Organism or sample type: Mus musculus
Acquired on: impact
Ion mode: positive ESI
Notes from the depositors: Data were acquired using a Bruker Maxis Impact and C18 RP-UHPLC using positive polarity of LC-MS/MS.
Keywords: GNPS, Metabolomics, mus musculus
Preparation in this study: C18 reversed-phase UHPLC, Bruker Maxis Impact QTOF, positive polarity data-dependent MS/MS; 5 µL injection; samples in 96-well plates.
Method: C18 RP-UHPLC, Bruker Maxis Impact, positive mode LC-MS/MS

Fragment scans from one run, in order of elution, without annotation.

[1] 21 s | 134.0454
[82.0420]=0.19
[91.0550]=0.25
[92.0253]=0.10
[94.0413]=0.38
[107.0511]=0.21
[110.0360]=1.00
[118.9223]=0.09
[119.0367]=0.99
[120.0201]=0.11

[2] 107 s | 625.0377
[331.9539]=0.01
[393.9715]=0.02
[413.9772]=0.02
[415.9727]=0.02
[455.9875]=0.02
[475.9938]=0.02
[477.9894]=0.04
[540.0069]=0.12
[541.0117]=0.01
[558.0175]=0.04
[622.0292]=1.00
[623.0314]=0.19

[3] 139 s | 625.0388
[331.9542]=0.01
[393.9720]=0.02
[413.9769]=0.02
[415.9713]=0.02
[455.9883]=0.02
[475.9942]=0.02
[477.9896]=0.04
[540.0056]=0.12
[541.0100]=0.02
[558.0161]=0.04
[622.0292]=1.00
[623.0321]=0.18

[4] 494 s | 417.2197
[98.9774]=0.04
[116.9836]=0.02
[309.1839]=0.03
[325.2169]=1.00
[326.2201]=0.20
[327.2242]=0.03
[399.1801]=0.02

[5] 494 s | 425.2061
[175.1109]=0.02
[269.1553]=0.03
[285.1362]=0.02
[309.1847]=0.02
[325.2173]=1.00
[326.2198]=0.26
[327.2227]=0.02
[336.1053]=0.03
[338.0971]=0.25
[339.0953]=0.06
[340.0964]=0.04
[341.0965]=0.03
[358.0666]=0.02
[395.1632]=0.03

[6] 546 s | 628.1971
[223.0644]=0.55
[224.0662]=0.17
[225.0438]=0.21
[281.0519]=0.19
[285.0080]=0.33
[297.0840]=0.16
[299.0630]=0.54
[300.0635]=0.15
[341.0183]=0.15
[355.0700]=1.00
[356.0717]=0.32
[357.0680]=0.25
[359.0282]=0.21
[371.1030]=0.29

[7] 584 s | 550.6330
[282.2763]=0.10
[550.6300]=1.00

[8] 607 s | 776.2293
[223.0647]=0.32
[281.0521]=0.15
[285.0112]=0.16
[299.0620]=0.41
[300.0627]=0.10
[341.0204]=0.09
[355.0714]=1.00
[356.0702]=0.27
[357.0685]=0.16
[359.0311]=0.25
[360.0269]=0.08
[371.1041]=0.19
[373.0987]=0.10
[429.0887]=0.22
